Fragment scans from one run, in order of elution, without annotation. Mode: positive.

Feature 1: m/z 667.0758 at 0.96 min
Mass,int
623.0312,19
622.0261,100
605.7598,4
558.0178,5
540.0081,10
475.9772,3
456.0203,3
416.9647,4
411.9769,5
403.8127,5
349.9491,5
302.8148,3
269.9487,5
228.9090,3

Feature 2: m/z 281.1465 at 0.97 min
Mass,int
281.1503,100
253.1621,30
245.1177,29
235.2099,41
234.0790,10
211.9345,26
200.0713,30
193.9341,45
153.0518,46
137.0809,48
136.0751,93
86.0599,44

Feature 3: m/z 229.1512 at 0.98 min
Mass,int
214.7924,8
193.8907,36
188.0681,25
183.1167,70
181.1298,46
159.0015,16
145.9549,16
142.9764,20
142.9604,32
141.9632,47
130.9960,14
116.0714,100
114.9689,28

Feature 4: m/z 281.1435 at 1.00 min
Mass,int
279.1217,26
271.1535,31
230.2924,17
206.1239,31
196.9983,32
194.0823,36
182.0893,45
170.2072,4
136.0746,100
123.0783,32
76.0763,25

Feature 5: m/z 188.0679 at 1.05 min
Mass,int
188.0700,100
163.9380,2
146.0622,21
145.9254,4
145.0810,5
126.9156,1
118.0648,5
114.0845,8
97.9696,6

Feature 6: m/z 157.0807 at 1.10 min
Mass,int
157.0840,100
126.0755,16
95.9775,20

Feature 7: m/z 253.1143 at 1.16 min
Mass,int
217.1171,27
211.1664,21
189.1622,22
188.1298,8
187.1151,27
181.0103,7
166.0840,100
151.9721,21
113.1289,13
98.0950,34

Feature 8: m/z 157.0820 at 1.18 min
Mass,int
157.0820,100
146.9647,4
139.9622,8
139.0033,11
99.9363,6
95.0854,12

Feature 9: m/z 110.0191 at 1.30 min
Mass,int
99.0115,76
89.0702,28
87.0054,100

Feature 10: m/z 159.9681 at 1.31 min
Mass,int
143.0812,26
141.9582,100
132.0801,15
115.9843,32
113.9659,50
100.9345,26
97.9694,60
91.9962,5

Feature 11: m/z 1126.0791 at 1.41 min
Mass,int
932.5682,15
923.0052,34
922.0165,100
921.9036,12
818.9509,19
742.5994,11
731.3368,21
702.9300,17
321.9401,18
229.1267,16
206.0970,19
205.0991,90
189.0727,39
188.0688,97

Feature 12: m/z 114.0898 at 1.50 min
Mass,int
114.1138,29
114.0920,100
113.9635,25
113.0787,30

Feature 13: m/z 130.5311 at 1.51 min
Mass,int
113.9647,24
113.0598,100
111.0241,42

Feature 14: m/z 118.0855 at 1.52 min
Mass,int
118.1353,17
118.0889,100

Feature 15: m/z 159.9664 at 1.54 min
Mass,int
159.9689,18
152.9054,4
141.9566,100
115.9743,6
114.1197,7
97.9680,72

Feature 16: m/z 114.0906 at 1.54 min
Mass,int
114.0916,100
95.9732,10

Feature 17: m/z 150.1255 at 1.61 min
Mass,int
150.1282,100
131.9267,6
122.0199,11
119.0874,19
92.0555,13
91.0591,29

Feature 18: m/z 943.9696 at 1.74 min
Mass,int
869.8132,100
865.7626,50
824.2871,67
760.5629,29
449.0898,19
446.2176,84
417.0829,58
414.1972,19
392.0282,56
387.7848,69
364.7379,19
261.1484,41
228.1192,78

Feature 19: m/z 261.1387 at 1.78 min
Mass,int
245.1090,18
244.1260,100
225.0855,38
198.1151,69
196.9342,60
195.0325,14
156.1109,24
132.1020,73
130.0532,67
112.0894,82
84.0479,80

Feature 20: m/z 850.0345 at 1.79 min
Mass,int
850.0240,20
807.9956,100
740.6432,20
710.8076,20
697.5299,28
689.6395,27
617.2653,29
590.0146,43
539.9883,29
511.1500,22
501.9916,39
435.0225,32
414.7791,23
268.9356,27

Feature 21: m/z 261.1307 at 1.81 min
Mass,int
261.1341,100
236.9917,4
219.9869,14
203.0602,11
198.1104,9
188.0770,9
188.0435,6
176.8318,2
161.0943,10
129.0562,7

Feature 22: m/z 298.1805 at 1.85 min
Mass,int
298.1819,100
296.1844,16
296.1244,9
295.1500,9
283.1814,15
280.0553,9
253.1261,33
239.2366,9
235.1070,10
136.0806,13
132.0685,15
123.1206,14
121.0873,13
87.0454,19

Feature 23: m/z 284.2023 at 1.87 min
Mass,int
282.2751,3
265.2537,2
241.1925,3
240.1519,10
239.1499,100
221.1393,2
195.1168,3
177.1144,9
173.0919,2
133.0897,5
103.0412,3
89.0594,5
85.1006,3

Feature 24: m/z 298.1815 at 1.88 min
Mass,int
298.1844,100
284.1700,14
283.1778,42
254.1359,16
253.1313,99
243.0509,14
239.2453,12
235.1180,15
229.1165,19
177.1100,20
170.0834,11
159.0902,17
150.0633,11
103.0425,16

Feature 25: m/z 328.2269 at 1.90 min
Mass,int
324.1123,19
310.1539,19
303.8013,39
297.1494,36
284.1890,23
283.1783,100
280.9508,17
263.1668,17
247.1206,58
233.1055,21
226.1131,26
211.1381,23
129.1011,32
116.0502,32

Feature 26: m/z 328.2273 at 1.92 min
Mass,int
326.3042,7
326.2089,6
294.0317,11
285.2806,5
284.1782,18
283.1753,100
267.1632,6
246.8622,6
238.0962,5
195.1272,6
183.1512,10
177.1156,17
173.0580,6
133.0892,19

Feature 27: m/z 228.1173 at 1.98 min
Mass,int
162.9794,21
149.0590,100
133.1090,76
85.0478,99

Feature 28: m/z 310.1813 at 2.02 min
Mass,int
310.1853,100
293.1260,25
292.1816,25
272.9056,30
248.1455,24
221.9955,27
213.1002,21
210.0081,26
204.1254,30
195.1004,25
183.1094,21
180.0774,37
170.1076,25
160.0958,35

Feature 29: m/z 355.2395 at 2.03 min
Mass,int
353.7249,27
345.6777,21
310.2403,19
310.1812,100
292.1780,22
289.1778,19
268.8906,16
248.1514,28
204.1192,32
192.0518,19
179.0477,17
176.1328,16
160.0989,86
84.0416,21

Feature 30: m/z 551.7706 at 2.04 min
Mass,int
551.7772,100
512.2966,14
452.2397,16
433.1893,17
401.2046,14
371.1709,16
284.1266,29
282.1188,15
246.1201,19
243.1064,15
210.0913,16
171.0627,15
161.0940,19
156.0752,20

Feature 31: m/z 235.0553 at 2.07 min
Mass,int
216.1218,100
203.1356,96
193.1328,58
176.1239,90
154.9923,61
90.9769,72
86.0911,81

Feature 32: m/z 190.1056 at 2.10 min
Mass,int
173.0889,25
172.0982,100
148.8199,8
144.0982,99
121.0275,23
119.0806,14
110.0690,45
100.9689,33

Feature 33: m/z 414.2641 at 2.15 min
Mass,int
403.1322,47
369.2048,42
315.0796,42
295.0947,45
283.1487,47
281.1015,74
264.1839,53
261.1440,38
220.1507,39
218.1292,46
195.1436,40
194.0942,54
162.0412,100
132.1019,41

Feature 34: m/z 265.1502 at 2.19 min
Mass,int
263.1402,33
247.2743,9
231.1558,32
209.0910,33
184.9888,21
167.0891,34
166.0874,100
159.8383,9
156.0992,33
131.9891,8
120.0818,41
113.0501,9

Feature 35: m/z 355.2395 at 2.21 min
Mass,int
326.2271,10
326.1173,9
311.2016,15
310.1866,100
308.1693,9
248.1651,12
239.1418,9
204.1255,36
197.0998,13
160.0932,17
144.0672,9
132.1037,10
116.0711,12
105.0516,9

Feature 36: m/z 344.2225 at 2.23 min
Mass,int
342.2123,2
329.2055,3
328.2057,18
327.2022,100
239.1456,2
229.1195,2
221.1401,3
201.1230,2
177.1090,3
140.0685,2
133.0869,16
89.0603,6

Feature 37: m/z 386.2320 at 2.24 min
Mass,int
384.1796,19
368.2261,59
368.1959,24
363.8744,17
351.6986,17
350.8902,20
350.2352,19
342.2132,20
341.1822,100
294.1898,19
258.0041,22
228.1154,19
130.0500,18
120.0798,35

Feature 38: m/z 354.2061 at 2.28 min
Mass,int
354.2098,100
352.1851,21
347.6798,26
326.2167,25
314.0301,32
310.1824,24
252.0930,25
248.1385,30
244.0989,27
177.1142,23
175.1357,46
143.1164,36
133.0866,46
116.0667,23

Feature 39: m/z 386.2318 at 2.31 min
Mass,int
384.3132,70
381.9554,87
368.2276,100
353.2344,71
341.1627,74
340.1703,65
300.1784,75
285.2109,67
190.1077,72
175.1130,65
134.0394,62
106.0514,73
102.0571,64
87.0476,71

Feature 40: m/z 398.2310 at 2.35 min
Mass,int
398.2363,100
380.2302,14
354.2114,86
326.2121,14
293.1902,15
292.1634,17
283.1714,23
249.1531,17
248.1551,37
220.1557,19
205.1226,15
204.1240,47
160.0963,38
136.0770,18

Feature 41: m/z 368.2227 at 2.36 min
Mass,int
354.2173,73
351.2171,28
317.1570,24
313.1355,24
301.1592,30
294.0749,24
267.0480,31
262.1684,60
218.1390,100
186.1212,25
175.1151,30
159.0875,30
157.1861,32
118.0862,30

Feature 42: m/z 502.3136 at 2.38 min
Mass,int
502.3177,100
500.7342,7
352.2494,7
308.2101,13
303.9486,7
247.1688,8
243.1374,6
227.1380,8
221.1185,7
202.0764,7
139.0754,7
132.0837,6
131.0605,7
110.0733,7

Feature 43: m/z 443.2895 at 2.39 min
Mass,int
399.2391,14
398.2382,100
381.2376,6
380.2274,20
370.2375,11
336.2050,6
329.0423,5
292.1734,13
264.1841,5
248.1495,29
220.1513,5
204.1218,15
160.0965,10
149.0654,6

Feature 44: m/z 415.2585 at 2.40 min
Mass,int
399.2402,37
398.2390,100
380.2273,19
371.2429,12
370.2419,5
334.1523,5
292.1751,5
248.1547,13
204.1217,29
192.1077,5
186.1231,5
160.0996,16
133.0895,6
116.0700,10

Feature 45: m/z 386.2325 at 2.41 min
Mass,int
384.2615,6
378.8385,4
372.2318,5
371.2293,100
368.3170,3
368.2249,3
367.7867,4
353.2179,3
326.2180,3
177.1111,11
155.1088,4
143.1206,3
133.0857,13
89.0611,12

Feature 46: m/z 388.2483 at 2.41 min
Mass,int
388.2538,35
372.2331,18
371.2276,100
221.1391,3
177.1116,10
133.0862,16
89.0611,7

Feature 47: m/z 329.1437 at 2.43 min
Mass,int
327.2059,34
311.1716,94
233.1439,37
197.1348,34
191.0898,34
177.1577,49
169.1347,100
137.0800,48
136.0816,85
129.0997,42
118.0866,90
110.0720,49
91.0597,53
89.0643,40

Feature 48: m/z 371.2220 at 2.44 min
Mass,int
369.2310,7
354.2081,8
327.2004,28
293.1184,10
283.1982,8
254.1518,7
239.1529,9
221.1402,17
178.1189,11
177.1135,39
145.1013,8
133.1137,10
133.0859,100
89.0609,56

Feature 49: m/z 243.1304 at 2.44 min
Mass,int
227.1415,15
225.1175,11
219.9644,11
199.0704,8
197.1293,100
197.0152,4
173.1284,8
154.9387,13
133.1089,12
132.1402,18
132.1025,21
86.0970,13

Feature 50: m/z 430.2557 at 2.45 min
Mass,int
430.2621,100
428.2080,11
422.8885,16
413.2610,18
412.2582,36
394.2498,17
385.2117,25
306.1871,12
228.1214,47
226.1422,12
218.1368,20
174.1138,36
133.0862,17
103.0391,10

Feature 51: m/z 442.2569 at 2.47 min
Mass,int
442.2633,100
440.4617,25
426.2504,30
405.2306,21
398.2428,54
336.2032,22
292.1836,26
248.1501,65
231.1210,22
220.1552,24
204.1258,75
183.1578,25
133.0864,37
114.0902,20

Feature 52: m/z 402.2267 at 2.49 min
Mass,int
386.2121,30
385.2083,100
371.2301,4
367.2048,5
284.1828,5
283.1742,11
235.1212,5
228.1160,7
205.1108,4
159.0935,5
147.0683,5
133.0880,20
103.0409,41
89.0586,5

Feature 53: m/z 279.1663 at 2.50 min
Mass,int
279.1704,100
262.1568,6
261.0739,2
233.1647,13
229.9940,10
199.1796,9
198.0029,7
191.0696,11
190.0501,11
170.1602,12
156.0669,4
121.0811,13
120.0805,68
117.9818,5

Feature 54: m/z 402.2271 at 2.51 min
Mass,int
387.2127,3
386.2067,15
385.2072,100
367.2054,3
339.2045,5
283.1687,3
235.1170,8
207.1213,2
191.0974,3
177.1115,6
175.0951,5
133.0870,12
131.0671,3
103.0400,7

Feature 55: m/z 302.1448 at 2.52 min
Mass,int
302.1492,100
285.9574,13
285.1195,67
246.1278,16
236.8705,19
223.1450,20
216.1127,18
175.0356,13
172.0809,17
170.0596,26
160.1020,23
159.0927,28
132.0800,20
112.0851,24

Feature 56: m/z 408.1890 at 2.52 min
Mass,int
408.1918,100
403.2608,17
349.1906,18
343.0859,22
328.1639,16
302.9560,16
289.2093,17
288.1970,20
279.0927,26
225.1128,30
175.1177,40
170.0637,19
148.1138,20
119.0515,20

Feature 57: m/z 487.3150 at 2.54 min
Mass,int
485.5452,11
472.2784,47
443.2647,14
442.2642,100
428.2507,11
424.2598,21
421.9129,11
414.2662,10
273.0891,14
248.1486,39
234.1277,19
197.1262,11
159.1006,15
86.0961,11

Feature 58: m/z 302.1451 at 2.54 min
Mass,int
286.1183,16
285.1244,100
284.2314,46
250.1805,31
243.0368,22
230.1066,20
216.1259,49
171.0808,47
159.0938,44
143.1131,44
116.0695,40
114.0577,54
102.0881,52
86.1004,42

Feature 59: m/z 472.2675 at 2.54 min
Mass,int
456.2802,100
456.2408,36
455.2470,28
438.2721,35
438.2343,19
428.2527,46
350.2152,16
306.1938,37
299.0889,19
292.1577,16
252.1469,16
247.1125,15
174.1100,76
106.0488,15

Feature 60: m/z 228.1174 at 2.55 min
Mass,int
211.1317,78
185.9473,84
182.9801,100
147.1178,99
83.0919,91

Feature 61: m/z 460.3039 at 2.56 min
Mass,int
460.3106,100
444.2928,1
443.2705,2
442.2559,4
416.2631,3
415.2527,25
413.2516,2
256.1046,1
239.1568,2
177.1149,4
147.0762,2
136.0805,1
133.0876,4
89.0611,2

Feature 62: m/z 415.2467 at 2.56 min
Mass,int
371.2278,12
353.2206,9
327.1990,15
284.1795,8
221.1374,15
210.1072,10
178.1152,13
177.1124,59
175.0999,7
161.1170,8
133.0871,100
131.0715,13
131.0360,7
89.0615,37

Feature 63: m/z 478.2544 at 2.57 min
Mass,int
476.1987,83
475.9338,100
472.2400,68
430.2320,93
375.6765,78
352.1367,70
283.0200,68
261.1257,71
248.1561,72
237.1490,81
223.0742,70
217.1027,89
179.0368,65
120.0918,77

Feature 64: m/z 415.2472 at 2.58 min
Mass,int
415.2531,100
371.2234,4
353.2082,5
309.1874,5
265.1639,3
228.1226,4
222.1458,4
221.1378,13
219.1047,4
177.1116,27
175.0969,4
134.0940,8
133.0866,47
89.0616,16

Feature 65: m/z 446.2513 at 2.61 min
Mass,int
430.2350,21
429.2311,100
386.0470,5
383.2235,9
288.2058,6
235.1119,5
191.1046,4
177.1096,7
133.0863,11
131.0727,10
128.1094,5
103.0406,20
89.0648,8
87.0433,9

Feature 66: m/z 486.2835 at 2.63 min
Mass,int
486.2906,100
476.8784,16
466.2042,12
440.2513,14
381.2315,14
380.2269,27
378.1976,12
336.1974,27
292.1784,30
248.1899,18
248.1505,38
204.1219,13
169.1436,12
116.0762,15

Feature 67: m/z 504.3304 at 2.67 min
Mass,int
504.3360,100
488.2242,1
486.2818,4
460.2761,5
459.2804,25
344.1521,1
327.1990,1
307.1896,1
221.1384,2
219.1382,1
177.1127,3
134.0909,2
133.0866,4
89.0592,1

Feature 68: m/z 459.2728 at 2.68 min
Mass,int
459.2784,100
443.2642,5
425.2604,5
415.2556,5
371.2322,8
353.2111,5
265.1676,8
239.1507,4
221.1342,6
177.1134,30
134.0842,5
133.0866,53
89.0621,13
87.0457,4

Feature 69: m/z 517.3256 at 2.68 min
Mass,int
511.9404,6
501.3106,15
500.3055,100
499.2668,6
482.2998,14
473.2532,21
460.2634,6
439.2745,8
394.2418,26
350.2130,52
306.1897,45
264.1778,6
262.1639,59
218.1395,19

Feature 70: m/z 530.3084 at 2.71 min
Mass,int
530.3134,100
512.3035,4
502.3207,5
486.2914,18
424.2535,7
380.2294,16
336.2022,22
308.2057,7
293.1806,9
292.1749,25
248.1500,23
204.1222,14
176.1310,5
160.0969,8

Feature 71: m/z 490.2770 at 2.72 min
Mass,int
488.2955,6
475.2713,5
474.2638,9
473.3414,6
473.2596,100
427.2540,4
323.1852,4
249.1454,4
235.1205,6
219.1234,5
177.1131,13
147.0613,5
133.0894,15
103.0396,31

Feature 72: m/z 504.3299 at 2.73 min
Mass,int
504.3364,100
502.0464,11
486.2901,39
474.9837,10
466.1483,9
460.2822,11
459.2864,36
458.2965,9
424.4198,9
353.1748,9
228.1186,14
116.0691,10
106.0519,10
86.1028,12

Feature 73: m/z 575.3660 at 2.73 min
Mass,int
560.3202,43
558.3339,11
531.3219,15
530.3173,100
502.3159,17
388.6815,10
380.2267,11
366.2008,16
336.1996,62
305.0978,11
292.1732,28
264.1796,19
230.1439,18
220.1511,19

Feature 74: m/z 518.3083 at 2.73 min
Mass,int
518.3136,100
500.3065,11
500.2590,7
475.2358,5
473.2620,7
296.1715,5
290.1739,6
245.0746,4
221.0968,4
201.1212,6
177.1105,9
131.0780,5
103.0386,8
86.0955,6

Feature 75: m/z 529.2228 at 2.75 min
Mass,int
529.2266,87
527.2908,100
526.2941,32
456.2136,27
277.1174,51
254.1210,37
253.1145,86
249.1283,64
207.1138,38
171.0845,32
166.0865,33
132.1027,32
121.0835,38
120.0793,76

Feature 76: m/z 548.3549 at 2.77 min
Mass,int
546.3261,6
530.3227,12
506.3163,6
505.3213,10
504.3073,19
503.3045,100
494.0188,6
439.2609,6
395.2487,6
309.2000,8
177.1101,17
175.1005,6
133.0882,45
89.0600,15

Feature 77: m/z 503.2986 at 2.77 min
Mass,int
503.3050,100
459.2939,8
415.2524,3
382.2393,6
327.2071,4
309.1933,7
265.1700,5
221.1355,12
178.1125,3
177.1127,31
133.0864,43
131.0716,4
117.0905,3
89.0605,10

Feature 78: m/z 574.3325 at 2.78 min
Mass,int
547.3444,15
546.3375,15
530.3232,20
424.2552,36
381.2291,20
380.2306,58
352.2380,24
336.2019,52
308.2070,19
293.1795,19
292.1762,100
248.1479,61
226.1208,15
204.1220,24

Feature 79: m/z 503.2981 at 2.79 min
Mass,int
487.2983,12
487.2561,9
484.2823,12
415.2627,18
353.2217,9
327.1977,9
314.1617,9
283.1773,20
265.1618,28
221.1377,30
178.1183,11
177.1125,100
133.0867,92
89.0618,18

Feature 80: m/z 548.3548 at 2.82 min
Mass,int
548.3598,100
546.6228,33
531.3279,19
503.3008,14
479.7538,14
457.2173,12
404.1450,12
371.2373,12
358.1272,13
295.1805,12
231.1042,14
213.1073,15
133.0810,14
131.0837,16

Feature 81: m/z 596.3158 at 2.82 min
Mass,int
596.3243,100
594.5293,6
594.4805,6
593.3643,8
583.0002,5
507.2644,6
335.9931,6
307.9558,6
217.1412,16
185.1611,8
153.1060,6
134.0473,6
110.0769,5
84.0456,6

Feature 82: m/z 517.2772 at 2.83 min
Mass,int
517.2801,100
512.2385,26
503.3024,67
483.1647,28
348.2296,23
314.1583,23
267.0956,25
228.1130,23
215.1410,25
177.1037,29
133.1147,26
133.0839,30
131.0724,23
103.0386,36

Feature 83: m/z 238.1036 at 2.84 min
Mass,int
236.1655,5
235.0753,6
228.0982,10
227.0447,6
220.1043,14
195.0453,5
194.9057,4
193.1104,13
192.1021,100
166.0835,12
163.0746,5
135.1280,5
121.0841,9
120.0792,31

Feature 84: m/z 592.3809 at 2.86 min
Mass,int
592.3895,100
590.3563,1
559.9404,1
548.3396,2
547.3312,12
395.2346,1
306.1866,1
263.1644,1
262.1643,1
221.1362,1
177.1125,4
134.0945,1
133.0847,5
89.0610,4

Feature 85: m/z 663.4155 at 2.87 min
Mass,int
622.0573,8
622.0209,14
620.3743,22
619.3831,50
618.3685,100
468.2800,11
424.2616,13
410.2429,8
380.2288,41
336.2077,31
292.1757,19
249.1517,8
248.1533,12
204.1238,7

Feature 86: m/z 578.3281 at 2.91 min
Mass,int
578.3365,100
576.3755,10
576.3271,7
562.3187,10
561.3083,39
557.8010,5
493.7171,6
445.7711,6
345.1696,6
182.1216,5
177.1124,10
131.0673,6
120.0831,5
103.0390,7

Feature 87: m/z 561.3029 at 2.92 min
Mass,int
561.3035,100
558.7665,22
547.3083,22
514.2831,39
507.7940,21
480.7463,27
459.1229,26
456.2461,25
399.1006,24
353.2249,41
207.1225,22
177.1162,31
164.1200,22
158.0927,21

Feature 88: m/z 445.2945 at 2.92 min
Mass,int
445.2948,70
443.7184,29
440.2555,36
342.2064,42
342.0676,38
332.2088,34
234.1501,25
233.1506,100
213.1569,34
199.1787,37
191.0992,31
173.1387,35
132.1042,28
120.0796,35

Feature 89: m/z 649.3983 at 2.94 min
Mass,int
634.3808,10
633.3857,40
632.3833,100
543.2490,10
482.3017,20
438.2753,23
396.2557,14
395.2437,13
394.2439,54
351.2275,9
350.2162,48
306.1936,51
262.1663,20
217.1127,9

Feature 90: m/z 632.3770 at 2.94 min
Mass,int
630.3098,20
629.3061,100
628.1754,29
618.3705,20
591.3590,30
469.2916,19
395.2542,27
394.2450,58
350.2102,24
306.1849,18
262.1712,19
167.0919,20
133.0895,28
129.1018,19

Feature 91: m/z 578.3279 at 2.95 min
Mass,int
578.3329,100
571.4612,60
569.7551,57
562.3295,61
558.3419,68
545.9031,53
534.0207,68
507.7922,54
410.2791,71
383.2992,54
371.1959,61
320.2202,57
241.0752,57
147.0642,61

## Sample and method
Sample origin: Homo sapiens
Instrument: maXis
Preparation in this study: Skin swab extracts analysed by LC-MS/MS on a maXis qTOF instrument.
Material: skin swab extract
Project: skin swabs
Tags: skin swabs, lesions
